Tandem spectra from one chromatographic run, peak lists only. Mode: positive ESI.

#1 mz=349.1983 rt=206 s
349.199: 100 | 347.187: 8 | 313.165: 7 | 253.181: 5 | 331.188: 5 | 153.087: 5 | 333.206: 4 | 240.099: 4 | 147.116: 4 | 207.099: 3 | 167.108: 3 | 199.116: 3 | 333.169: 3 | 173.057: 3 | 107.086: 3 | 194.941: 3 | 161.098: 3 | 85.100: 3 | 143.059: 3 | 95.085: 3 | 301.090: 3 | 175.148: 2 | 219.129: 2 | 249.143: 2 | 265.082: 2 | 336.124: 2 | 105.069: 2 | 125.090: 2

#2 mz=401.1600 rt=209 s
217.084: 100 | 383.147: 93 | 401.163: 77 | 167.069: 69 | 399.199: 47 | 133.086: 33 | 323.129: 29 | 291.104: 28 | 351.119: 27 | 330.109: 26 | 315.086: 25 | 331.120: 23 | 339.127: 19 | 321.079: 19 | 219.082: 18 | 355.111: 18 | 399.145: 17 | 367.222: 16 | 205.077: 15 | 343.124: 15 | 139.078: 14 | 352.122: 14 | 107.048: 13 | 159.074: 13 | 195.100: 13 | 247.091: 13 | 155.098: 12 | 263.106: 12

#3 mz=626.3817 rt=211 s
623.032: 100 | 624.030: 24 | 133.087: 17 | 177.109: 16 | 221.140: 12 | 89.059: 11 | 184.072: 8 | 476.996: 7 | 622.035: 7 | 151.036: 7 | 155.098: 7 | 623.325: 6 | 287.950: 6 | 247.932: 6 | 617.370: 5 | 289.944: 5 | 265.946: 5 | 212.917: 4 | 624.312: 4 | 541.011: 4 | 131.072: 4 | 181.050: 4 | 283.166: 4 | 331.955: 4 | 540.011: 4 | 124.084: 4 | 243.154: 4 | 102.068: 3

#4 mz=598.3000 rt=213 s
184.072: 100 | 598.299: 77 | 595.358: 16 | 185.077: 7 | 596.332: 5 | 596.363: 5 | 86.098: 5 | 283.167: 4 | 203.078: 3 | 179.068: 2 | 353.139: 2 | 551.199: 2 | 137.059: 2 | 296.173: 2 | 317.184: 2 | 211.095: 2 | 167.068: 2 | 253.095: 2 | 381.129: 2 | 579.318: 2 | 107.057: 2 | 205.083: 2 | 188.106: 2

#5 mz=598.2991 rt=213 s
184.074: 100 | 598.299: 64 | 595.356: 12 | 185.077: 9 | 596.303: 5 | 125.000: 5 | 86.100: 4 | 596.343: 3 | 283.169: 3

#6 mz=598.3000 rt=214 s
184.073: 100 | 598.298: 79 | 595.367: 15 | 596.370: 5 | 185.076: 5 | 125.000: 4 | 596.308: 4 | 89.062: 4 | 167.070: 4 | 283.170: 3

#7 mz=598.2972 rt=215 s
184.073: 100 | 598.298: 86 | 595.367: 26 | 596.326: 10 | 185.075: 8 | 86.099: 7 | 319.155: 6 | 595.287: 6 | 283.170: 5 | 295.101: 4 | 191.110: 4 | 209.082: 4 | 279.146: 4 | 281.170: 4 | 292.172: 4 | 537.327: 4 | 417.157: 3 | 596.252: 3 | 299.106: 3 | 190.099: 3 | 578.330: 3 | 133.105: 3 | 323.182: 3 | 418.163: 3 | 425.199: 3 | 124.995: 3 | 341.188: 3 | 299.147: 3

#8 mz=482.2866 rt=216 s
479.266: 100 | 177.112: 50 | 480.264: 44 | 144.078: 43 | 155.102: 41 | 133.085: 39 | 479.233: 33 | 335.182: 32 | 162.107: 32 | 243.137: 31 | 183.100: 30 | 193.085: 27 | 235.154: 26 | 89.062: 25 | 236.133: 25 | 188.105: 23 | 195.110: 23 | 166.087: 21 | 250.148: 21 | 265.143: 20 | 191.133: 20 | 267.118: 20 | 283.167: 20 | 208.124: 19 | 224.132: 18 | 267.156: 18 | 163.029: 17 | 221.112: 17

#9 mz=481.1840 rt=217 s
481.183: 100 | 479.268: 28 | 89.061: 23 | 478.250: 23 | 478.755: 20 | 133.086: 20 | 177.113: 19 | 188.102: 15 | 168.104: 12 | 124.080: 12 | 249.051: 11 | 166.095: 10 | 265.149: 10 | 144.078: 9 | 319.124: 9 | 305.164: 9 | 80.055: 8 | 125.097: 8 | 246.087: 8 | 255.095: 8 | 221.140: 8 | 299.100: 8 | 165.094: 7 | 217.123: 7 | 195.117: 7 | 435.215: 7 | 464.349: 7 | 281.153: 6

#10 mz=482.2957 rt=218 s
177.111: 100 | 89.060: 94 | 479.260: 94 | 133.088: 65 | 480.261: 44 | 319.128: 40 | 124.085: 32 | 155.103: 28 | 281.136: 26 | 433.239: 26 | 211.131: 26 | 107.089: 24 | 199.130: 24 | 261.154: 24 | 167.105: 22 | 223.103: 21 | 95.049: 20 | 217.122: 20 | 123.044: 19 | 250.171: 19 | 252.098: 19 | 235.076: 19 | 207.105: 19 | 166.089: 18 | 207.132: 18 | 112.992: 18 | 221.125: 18 | 445.317: 18

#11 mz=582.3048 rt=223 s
184.073: 100 | 582.303: 84 | 579.352: 24 | 580.353: 23 | 579.287: 19 | 243.123: 8 | 181.050: 8 | 580.293: 7 | 229.036: 7 | 499.352: 7 | 185.076: 7 | 277.154: 7 | 375.200: 7 | 419.198: 6 | 133.084: 6 | 184.118: 6 | 124.997: 5 | 232.194: 5 | 563.290: 5 | 99.080: 5 | 451.216: 5 | 566.331: 5 | 203.071: 5 | 282.123: 5 | 334.115: 5 | 430.702: 5 | 461.242: 5 | 144.098: 5

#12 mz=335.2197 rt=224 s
335.217: 100 | 333.165: 16 | 277.176: 12 | 333.204: 10 | 151.111: 7 | 279.197: 7 | 182.086: 6 | 143.090: 6 | 155.100: 6 | 183.075: 6 | 183.103: 5 | 242.106: 5 | 236.135: 5 | 229.161: 5 | 166.081: 5 | 317.069: 5 | 238.105: 4 | 215.096: 4 | 244.142: 4 | 81.073: 4 | 169.124: 4 | 277.148: 4 | 300.172: 4 | 173.097: 4 | 239.156: 4 | 230.114: 4 | 269.093: 4 | 271.198: 4

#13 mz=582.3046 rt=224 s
184.074: 100 | 582.305: 84 | 579.350: 38 | 580.342: 15 | 89.059: 9 | 166.138: 8 | 185.083: 7 | 349.172: 7 | 351.118: 7 | 431.210: 7 | 205.126: 7 | 142.094: 7 | 145.102: 6 | 359.143: 6 | 335.180: 6 | 190.115: 6 | 125.113: 6 | 235.157: 6 | 353.158: 6 | 467.253: 6 | 565.315: 6 | 187.093: 5 | 217.111: 5 | 365.131: 5 | 537.198: 5 | 123.107: 5 | 229.176: 5 | 237.114: 5

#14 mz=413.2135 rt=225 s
413.216: 100 | 411.234: 17 | 227.125: 10 | 149.097: 8 | 411.204: 7 | 357.250: 7 | 407.219: 7 | 219.136: 7 | 145.100: 7 | 239.120: 7 | 302.109: 6 | 288.059: 6 | 411.268: 6 | 171.100: 6 | 393.264: 6 | 125.097: 6 | 183.103: 6 | 147.114: 5 | 81.075: 5 | 107.085: 5 | 189.110: 5 | 375.233: 5 | 151.102: 5 | 329.191: 5 | 280.140: 5 | 189.069: 5 | 197.080: 5 | 240.060: 5

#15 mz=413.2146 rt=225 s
413.213: 100 | 153.090: 10 | 165.087: 10 | 411.235: 7 | 377.263: 6 | 121.101: 6 | 397.241: 6 | 381.256: 5 | 233.154: 5 | 151.121: 5 | 290.147: 5 | 329.855: 5 | 161.130: 5 | 263.128: 5 | 350.745: 5 | 393.229: 5 | 145.077: 4 | 155.060: 4 | 155.103: 4 | 228.057: 4 | 243.140: 4 | 171.131: 4 | 223.094: 4 | 124.991: 4 | 245.074: 4 | 329.238: 4 | 201.050: 4 | 367.202: 4

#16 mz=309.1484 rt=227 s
309.151: 100 | 137.059: 21 | 307.189: 19 | 307.151: 16 | 235.074: 15 | 135.080: 15 | 185.098: 14 | 161.058: 13 | 123.083: 12 | 229.089: 12 | 257.114: 12 | 175.114: 12 | 163.113: 11 | 163.068: 11 | 153.098: 11 | 165.069: 10 | 133.060: 9 | 293.199: 9 | 129.070: 9 | 177.106: 9 | 107.048: 8 | 223.068: 8 | 292.156: 8 | 223.098: 7 | 93.066: 7 | 225.060: 7 | 180.117: 7 | 192.057: 7

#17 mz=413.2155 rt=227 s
413.213: 100 | 411.208: 7 | 165.093: 7 | 411.266: 6 | 393.262: 6 | 375.253: 6 | 191.069: 6 | 133.086: 5 | 389.720: 5 | 259.107: 5 | 376.224: 5 | 211.132: 5 | 87.042: 4 | 143.106: 4 | 251.096: 4 | 146.069: 4 | 181.122: 4 | 183.126: 4 | 377.233: 4 | 163.108: 4 | 123.035: 4 | 127.077: 4 | 149.094: 4 | 238.125: 4 | 233.081: 4 | 311.220: 4 | 147.115: 4 | 165.051: 4

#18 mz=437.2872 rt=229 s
437.286: 100 | 435.267: 40 | 435.240: 30 | 419.262: 6 | 89.057: 4 | 402.234: 4 | 155.107: 3 | 101.057: 3 | 199.134: 3 | 209.149: 3 | 251.124: 3 | 417.226: 2 | 190.142: 2 | 209.080: 2 | 263.127: 2 | 195.098: 2 | 275.149: 2 | 295.150: 2 | 328.199: 2 | 377.203: 2 | 146.092: 2 | 181.049: 2 | 420.299: 2 | 434.680: 2 | 434.917: 2 | 351.663: 2 | 163.111: 2 | 347.652: 2

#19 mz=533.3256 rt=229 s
531.262: 100 | 305.172: 97 | 133.080: 91 | 530.295: 90 | 495.300: 87 | 531.289: 87 | 167.102: 84 | 188.105: 81 | 177.112: 79 | 144.077: 76 | 227.154: 75 | 319.185: 69 | 89.059: 65 | 173.114: 62 | 517.249: 62 | 477.278: 60 | 184.122: 59 | 459.281: 59 | 162.097: 57 | 325.184: 54 | 173.102: 53 | 273.111: 53 | 273.158: 51 | 283.166: 51 | 304.147: 51 | 331.140: 51 | 211.133: 50 | 517.313: 49

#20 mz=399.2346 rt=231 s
399.238: 100 | 397.232: 23 | 109.066: 22 | 99.045: 20 | 343.262: 15 | 383.289: 15 | 131.081: 14 | 231.052: 14 | 167.118: 14 | 245.118: 13 | 171.104: 12 | 177.113: 11 | 217.119: 11 | 217.164: 11 | 255.120: 11 | 257.190: 11 | 127.107: 11 | 145.075: 11 | 261.126: 10 | 117.059: 10 | 120.088: 10 | 310.220: 10 | 228.115: 9 | 237.077: 9 | 245.072: 9 | 151.110: 8 | 153.081: 8 | 345.204: 8

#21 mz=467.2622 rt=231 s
467.262: 100 | 465.247: 83 | 251.124: 39 | 133.084: 19 | 265.142: 14 | 465.146: 13 | 199.129: 11 | 415.162: 11 | 171.103: 9 | 351.175: 8 | 124.083: 8 | 207.140: 8 | 275.103: 8 | 291.146: 8 | 309.165: 8 | 464.272: 8 | 273.147: 8 | 263.078: 7 | 293.133: 7 | 415.203: 7 | 117.069: 7 | 174.087: 7 | 191.100: 7 | 156.062: 6 | 143.099: 6 | 207.094: 6 | 311.133: 6 | 464.215: 6

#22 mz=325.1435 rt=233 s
325.146: 100 | 178.067: 30 | 323.141: 27 | 323.182: 25 | 133.065: 20 | 309.211: 19 | 167.067: 19 | 249.154: 16 | 177.042: 16 | 135.046: 15 | 179.068: 15 | 121.064: 15 | 245.169: 14 | 147.074: 13 | 293.119: 13 | 153.056: 12 | 252.074: 12 | 209.112: 11 | 229.031: 11 | 305.100: 11 | 307.190: 11 | 205.122: 11 | 218.072: 11 | 217.126: 11 | 137.094: 10 | 147.115: 10 | 223.136: 10 | 316.161: 10

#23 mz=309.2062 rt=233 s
307.192: 100 | 223.132: 60 | 291.198: 51 | 161.096: 45 | 273.189: 39 | 205.118: 35 | 292.204: 31 | 307.161: 28 | 151.108: 26 | 99.042: 24 | 123.119: 24 | 178.071: 23 | 139.078: 23 | 181.126: 23 | 291.168: 23 | 292.160: 22 | 209.150: 21 | 259.117: 21 | 214.106: 20 | 227.167: 20 | 237.150: 20 | 135.116: 19 | 151.050: 19 | 257.191: 19 | 175.154: 18 | 203.104: 18 | 101.059: 16 | 109.069: 16

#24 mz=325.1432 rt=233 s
325.146: 100 | 323.183: 40 | 177.055: 19 | 178.066: 18 | 167.108: 18 | 309.205: 17 | 151.079: 13 | 223.130: 13 | 99.044: 13 | 307.192: 12 | 263.159: 12 | 130.082: 11 | 185.100: 10 | 189.114: 10 | 173.133: 9 | 231.070: 9 | 181.122: 9 | 281.105: 9 | 291.203: 9 | 149.062: 9 | 290.149: 9 | 293.219: 9 | 263.080: 9 | 131.086: 8 | 191.053: 8 | 271.101: 8 | 123.046: 8 | 155.049: 8

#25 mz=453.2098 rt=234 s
451.266: 100 | 453.213: 61 | 335.184: 33 | 209.078: 10 | 309.164: 8 | 349.196: 8 | 393.231: 8 | 251.121: 7 | 450.278: 7 | 163.109: 6 | 336.186: 6 | 433.243: 6 | 125.096: 5 | 333.159: 5 | 225.109: 5 | 193.124: 5 | 363.219: 5 | 436.286: 5 | 259.134: 4 | 282.141: 4 | 133.100: 4 | 433.292: 4 | 107.075: 4 | 217.077: 3 | 392.364: 3 | 446.469: 3 | 377.224: 3 | 437.292: 3

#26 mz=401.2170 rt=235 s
401.220: 100 | 171.101: 15 | 189.110: 14 | 175.098: 10 | 399.311: 10 | 125.093: 9 | 383.254: 9 | 297.207: 8 | 227.128: 8 | 157.083: 8 | 219.121: 7 | 151.081: 7 | 313.145: 7 | 399.231: 7 | 213.110: 7 | 139.074: 7 | 153.061: 7 | 215.128: 6 | 293.224: 6 | 383.200: 6 | 96.053: 6 | 379.149: 6 | 220.101: 6 | 323.068: 6 | 79.048: 5 | 173.129: 5 | 99.080: 5 | 143.104: 5

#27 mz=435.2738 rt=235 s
435.270: 100 | 433.253: 28 | 433.218: 18 | 319.154: 7 | 227.124: 7 | 417.263: 7 | 401.215: 5 | 235.085: 5 | 245.142: 4 | 231.122: 4 | 335.176: 4 | 377.230: 4 | 143.107: 3 | 383.198: 3 | 301.096: 3 | 419.272: 3 | 267.133: 3 | 280.247: 3 | 89.061: 3 | 176.101: 3 | 339.188: 2 | 139.068: 2 | 125.044: 2 | 170.094: 2 | 201.121: 2 | 167.117: 2 | 175.088: 2 | 365.268: 2

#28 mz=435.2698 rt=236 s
435.271: 100 | 433.258: 17 | 433.218: 9 | 401.215: 6 | 231.121: 5 | 383.207: 4 | 213.110: 3 | 228.136: 3 | 415.205: 3 | 207.132: 3 | 245.102: 2 | 143.106: 2 | 377.228: 2 | 263.130: 2 | 319.188: 2 | 245.139: 2 | 147.053: 2 | 319.151: 2 | 207.095: 2 | 111.080: 2 | 167.107: 2 | 214.169: 2 | 221.115: 2 | 416.329: 2 | 123.088: 2 | 247.130: 2 | 81.069: 2 | 91.051: 2

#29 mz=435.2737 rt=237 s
435.270: 100 | 433.257: 23 | 401.216: 10 | 227.122: 8 | 245.138: 7 | 89.061: 6 | 213.114: 6 | 319.154: 5 | 415.246: 5 | 383.214: 5 | 417.259: 5 | 377.196: 4 | 265.133: 4 | 419.283: 4 | 225.108: 4 | 347.186: 3 | 395.157: 3 | 317.167: 3 | 137.108: 2 | 211.137: 2 | 378.242: 2 | 298.184: 2 | 376.287: 2 | 419.220: 2 | 87.047: 2 | 384.286: 2 | 319.118: 2 | 400.167: 2

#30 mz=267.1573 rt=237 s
267.157: 100 | 121.101: 13 | 243.159: 10 | 153.127: 10 | 210.092: 10 | 250.057: 10 | 189.128: 9 | 191.050: 9 | 91.054: 8 | 220.080: 8 | 256.105: 7 | 191.106: 7 | 251.170: 7 | 99.045: 6 | 123.117: 6 | 167.109: 6 | 135.084: 6 | 153.094: 6 | 111.080: 6 | 141.084: 6 | 193.132: 5 | 222.120: 5 | 150.128: 5 | 156.094: 5 | 209.123: 5 | 250.185: 5 | 206.162: 5 | 220.168: 5

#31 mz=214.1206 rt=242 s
214.122: 100 | 121.101: 21 | 195.138: 14 | 149.131: 13 | 176.096: 12 | 160.066: 11 | 159.122: 10 | 177.127: 9 | 135.006: 8 | 201.093: 8 | 139.115: 7 | 151.020: 7 | 97.063: 6 | 107.084: 6 | 188.090: 6 | 197.111: 6 | 174.104: 6 | 167.144: 6 | 105.071: 5 | 150.134: 5 | 195.067: 5

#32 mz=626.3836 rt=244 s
623.031: 100 | 624.039: 22 | 624.345: 11 | 623.330: 10 | 184.073: 7 | 245.933: 7 | 622.039: 6 | 623.413: 6 | 540.003: 6 | 133.086: 5 | 393.968: 5 | 243.942: 5 | 478.990: 5 | 89.059: 5 | 289.945: 5 | 623.374: 5 | 247.933: 5 | 623.292: 5 | 541.035: 5 | 540.997: 4 | 412.985: 4 | 455.987: 4 | 246.921: 4 | 331.958: 4 | 254.922: 4 | 311.961: 4 | 255.930: 4 | 432.238: 4

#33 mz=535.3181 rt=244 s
535.323: 100 | 533.303: 71 | 533.347: 22 | 133.088: 12 | 279.198: 11 | 299.146: 11 | 456.556: 10 | 379.213: 10 | 419.240: 10 | 520.334: 9 | 501.324: 9 | 532.282: 9 | 123.118: 9 | 117.092: 8 | 367.211: 8 | 517.311: 8 | 519.350: 8 | 184.074: 8 | 378.201: 8 | 236.126: 7 | 97.095: 7 | 343.197: 7 | 522.339: 7 | 417.223: 7 | 477.288: 7 | 475.266: 7 | 475.337: 7 | 183.093: 6

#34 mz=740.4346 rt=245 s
184.073: 100 | 740.438: 33 | 185.082: 11 | 355.124: 11 | 397.167: 11 | 738.407: 10 | 427.236: 9 | 385.130: 9 | 651.222: 9 | 737.401: 9 | 125.000: 8 | 277.155: 8 | 622.328: 8 | 650.203: 8 | 737.451: 8 | 333.182: 7 | 369.205: 7 | 483.169: 7 | 403.260: 7 | 271.074: 6 | 560.817: 6 | 183.137: 6 | 336.138: 6 | 389.199: 6 | 590.748: 6 | 395.257: 6 | 409.284: 6 | 526.213: 6

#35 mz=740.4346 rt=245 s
184.072: 100 | 740.439: 43 | 738.414: 10 | 403.211: 7 | 584.753: 7 | 383.159: 6 | 121.087: 6 | 737.435: 6 | 678.308: 6 | 325.158: 5 | 736.375: 5 | 405.217: 5 | 437.179: 5 | 149.095: 5 | 375.175: 5 | 347.206: 5 | 401.153: 5 | 705.437: 5 | 738.461: 5 | 79.054: 5 | 80.054: 5 | 219.958: 5 | 510.183: 5 | 526.615: 5 | 139.081: 5 | 326.093: 5 | 357.133: 5 | 737.705: 5

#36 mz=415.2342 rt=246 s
415.233: 100 | 125.097: 18 | 397.241: 17 | 353.211: 12 | 282.149: 11 | 137.099: 9 | 253.130: 9 | 155.110: 9 | 171.100: 9 | 413.257: 9 | 395.173: 8 | 413.323: 8 | 227.127: 8 | 412.323: 8 | 83.085: 7 | 139.029: 7 | 381.233: 7 | 133.096: 7 | 239.168: 7 | 349.278: 6 | 86.097: 6 | 269.885: 6 | 141.054: 6 | 179.140: 6 | 315.225: 6 | 157.130: 6 | 223.166: 6 | 279.082: 6

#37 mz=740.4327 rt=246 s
184.073: 100 | 740.433: 53 | 738.426: 13 | 166.059: 9 | 185.078: 9 | 195.104: 8 | 737.375: 8 | 704.409: 8 | 501.678: 8 | 433.260: 7 | 738.368: 7 | 467.690: 6 | 171.100: 6 | 209.094: 6 | 515.231: 6 | 527.214: 6 | 539.710: 6 | 119.086: 6 | 525.272: 6 | 383.115: 5 | 649.812: 5 | 188.050: 5 | 300.243: 5 | 356.135: 5 | 535.507: 5 | 181.052: 5 | 205.067: 5 | 266.170: 5

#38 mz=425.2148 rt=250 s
425.214: 100 | 423.219: 16 | 423.272: 10 | 181.083: 10 | 305.154: 8 | 165.087: 6 | 195.098: 6 | 387.177: 6 | 280.102: 6 | 167.110: 6 | 183.134: 6 | 423.130: 6 | 125.097: 5 | 181.058: 5 | 375.251: 5 | 143.110: 5 | 297.123: 5 | 108.051: 5 | 129.067: 5 | 245.102: 5 | 231.108: 5 | 264.114: 5 | 95.045: 5 | 312.086: 5 | 369.235: 5 | 227.170: 5 | 232.155: 5 | 184.167: 4

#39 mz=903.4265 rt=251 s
471.193: 100 | 472.195: 32 | 903.426: 19 | 301.092: 18 | 245.073: 16 | 263.080: 10 | 473.194: 7 | 901.534: 7 | 455.228: 6 | 662.196: 6 | 899.509: 5 | 227.129: 5 | 457.227: 5 | 319.104: 5 | 245.143: 5 | 305.044: 5 | 415.239: 4 | 901.429: 4 | 209.049: 4 | 475.271: 4 | 227.058: 4 | 302.103: 4 | 454.237: 3 | 425.219: 3 | 563.263: 3 | 900.497: 3 | 537.281: 3 | 247.071: 3

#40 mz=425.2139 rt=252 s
425.216: 100 | 285.023: 27 | 423.195: 19 | 423.238: 18 | 139.111: 15 | 267.091: 13 | 156.012: 11 | 423.124: 10 | 193.082: 9 | 133.087: 8 | 229.102: 8 | 423.279: 7 | 422.264: 7 | 295.839: 7 | 171.079: 6 | 241.169: 6 | 287.018: 5 | 107.087: 5 | 250.097: 5 | 321.058: 5 | 123.081: 5 | 191.106: 5 | 286.025: 5 | 374.689: 5 | 214.112: 5 | 85.064: 5 | 179.104: 5 | 367.212: 5

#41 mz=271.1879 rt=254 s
271.188: 100 | 109.097: 8 | 219.056: 6 | 84.090: 5 | 237.156: 5 | 134.061: 5 | 151.112: 5 | 175.149: 5 | 148.088: 5 | 124.120: 4 | 179.109: 4 | 187.059: 4 | 235.191: 4 | 154.094: 4 | 202.108: 4 | 171.086: 4 | 264.106: 4 | 163.108: 4 | 173.102: 4 | 79.055: 3 | 253.156: 3 | 131.083: 3 | 227.181: 3 | 247.083: 3 | 207.019: 3 | 232.124: 3 | 169.997: 3

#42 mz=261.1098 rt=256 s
261.113: 100 | 251.107: 12 | 105.021: 11 | 232.085: 11 | 131.001: 10 | 231.118: 10 | 178.075: 10 | 219.026: 9 | 247.075: 9 | 97.101: 8 | 216.106: 8 | 209.148: 8 | 191.095: 7 | 225.154: 7 | 123.116: 7 | 137.088: 7 | 161.056: 7 | 163.110: 7 | 223.093: 7 | 248.119: 7 | 158.110: 7 | 201.127: 7 | 106.044: 6 | 111.078: 6 | 251.085: 6

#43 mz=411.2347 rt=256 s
411.230: 100 | 409.226: 30 | 155.104: 20 | 119.090: 20 | 191.108: 15 | 133.100: 15 | 163.073: 14 | 127.112: 13 | 264.177: 13 | 375.258: 12 | 394.242: 12 | 306.151: 11 | 395.224: 11 | 393.220: 11 | 399.704: 11 | 125.098: 11 | 187.105: 11 | 125.055: 10 | 155.066: 10 | 264.078: 10 | 141.087: 10 | 185.071: 10 | 267.171: 10 | 246.142: 9 | 320.154: 9 | 138.098: 9 | 166.089: 9 | 394.279: 9

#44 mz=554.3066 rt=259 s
551.311: 100 | 184.075: 74 | 554.304: 53 | 552.323: 44 | 335.181: 40 | 552.361: 29 | 133.089: 17 | 309.167: 17 | 147.103: 15 | 185.079: 15 | 309.198: 15 | 552.191: 15 | 535.320: 13 | 293.173: 12 | 491.267: 12 | 256.175: 11 | 363.106: 11 | 225.161: 11 | 277.217: 11 | 380.269: 11 | 105.069: 10 | 222.097: 10 | 431.154: 10 | 139.115: 9 | 177.120: 9 | 236.182: 9 | 435.237: 9 | 126.065: 9

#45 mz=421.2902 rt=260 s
421.296: 100 | 419.277: 98 | 419.239: 72 | 419.197: 17 | 159.116: 11 | 403.282: 10 | 404.280: 10 | 197.117: 9 | 227.126: 9 | 190.123: 9 | 270.103: 9 | 200.088: 9 | 361.232: 8 | 266.097: 8 | 419.141: 8 | 209.113: 7 | 287.196: 7 | 337.993: 7 | 351.663: 7 | 120.016: 7 | 245.137: 7 | 256.126: 7 | 294.123: 7 | 327.162: 7 | 344.186: 7 | 93.074: 6 | 275.073: 6 | 281.060: 6

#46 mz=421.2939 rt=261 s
421.289: 100 | 419.268: 60 | 419.245: 48 | 361.215: 17 | 235.131: 14 | 419.158: 12 | 167.107: 10 | 89.063: 9 | 298.183: 8 | 321.161: 8 | 290.113: 8 | 253.160: 8 | 254.109: 8 | 344.217: 8 | 412.654: 8 | 77.043: 7 | 196.104: 7 | 403.273: 7 | 209.141: 7 | 319.138: 7 | 362.113: 7 | 415.173: 7 | 125.097: 7 | 255.041: 7 | 245.110: 6 | 401.188: 6 | 99.042: 6 | 131.000: 6

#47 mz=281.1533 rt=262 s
281.157: 100 | 211.077: 61 | 225.092: 16 | 109.062: 13 | 197.056: 12 | 274.130: 11 | 247.127: 11 | 212.082: 10 | 213.085: 10 | 199.074: 10 | 181.125: 9 | 263.167: 9 | 153.064: 7 | 261.181: 7 | 273.164: 7 | 152.066: 7 | 175.129: 7 | 207.098: 7 | 257.120: 7 | 265.147: 7 | 222.088: 6 | 182.070: 6 | 226.090: 6 | 178.097: 6 | 235.128: 6 | 168.131: 6 | 183.079: 6 | 198.063: 6

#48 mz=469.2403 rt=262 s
469.243: 100 | 467.261: 51 | 467.228: 46 | 466.242: 30 | 217.122: 13 | 99.044: 13 | 322.117: 13 | 435.286: 12 | 160.074: 11 | 405.743: 11 | 451.274: 11 | 238.873: 11 | 83.084: 10 | 467.177: 10 | 173.118: 10 | 201.137: 10 | 466.302: 10 | 375.075: 9 | 415.238: 9 | 424.144: 9 | 145.059: 9 | 149.098: 9 | 209.116: 9 | 251.208: 9 | 279.156: 9 | 298.138: 9 | 302.170: 9 | 451.196: 9

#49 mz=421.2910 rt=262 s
421.294: 100 | 419.276: 60 | 419.242: 40 | 403.288: 9 | 401.268: 7 | 401.215: 7 | 419.161: 7 | 209.120: 7 | 329.139: 6 | 275.197: 6 | 172.089: 6 | 127.154: 6 | 357.209: 5 | 121.041: 5 | 166.124: 5 | 156.019: 5 | 370.139: 5 | 356.207: 5 | 287.201: 4 | 313.206: 4 | 362.229: 4 | 93.071: 4 | 116.070: 4 | 233.074: 4 | 241.082: 4 | 258.077: 4 | 334.206: 4 | 346.693: 4

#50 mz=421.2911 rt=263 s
421.294: 100 | 419.238: 49 | 245.139: 7 | 361.229: 7 | 133.083: 6 | 291.168: 5 | 209.095: 5 | 383.250: 5 | 149.095: 5 | 247.182: 5 | 197.131: 5 | 119.082: 4 | 403.285: 4 | 123.039: 4 | 327.127: 4 | 187.081: 4 | 187.146: 4 | 268.088: 4 | 117.096: 4 | 111.098: 4 | 187.113: 4 | 201.116: 4 | 362.134: 4 | 367.243: 4 | 273.175: 3 | 141.090: 3 | 155.117: 3 | 193.123: 3

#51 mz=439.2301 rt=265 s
439.231: 100 | 312.127: 10 | 437.235: 10 | 437.216: 8 | 285.020: 8 | 437.273: 6 | 423.126: 6 | 251.131: 5 | 436.278: 5 | 211.093: 4 | 437.303: 4 | 133.087: 4 | 294.119: 4 | 256.134: 4 | 405.239: 4 | 107.084: 4 | 233.069: 3 | 425.244: 3 | 108.050: 3 | 233.147: 3 | 94.073: 3 | 203.143: 3 | 97.027: 3 | 181.050: 3 | 267.157: 3 | 392.380: 3 | 120.084: 3 | 151.111: 3
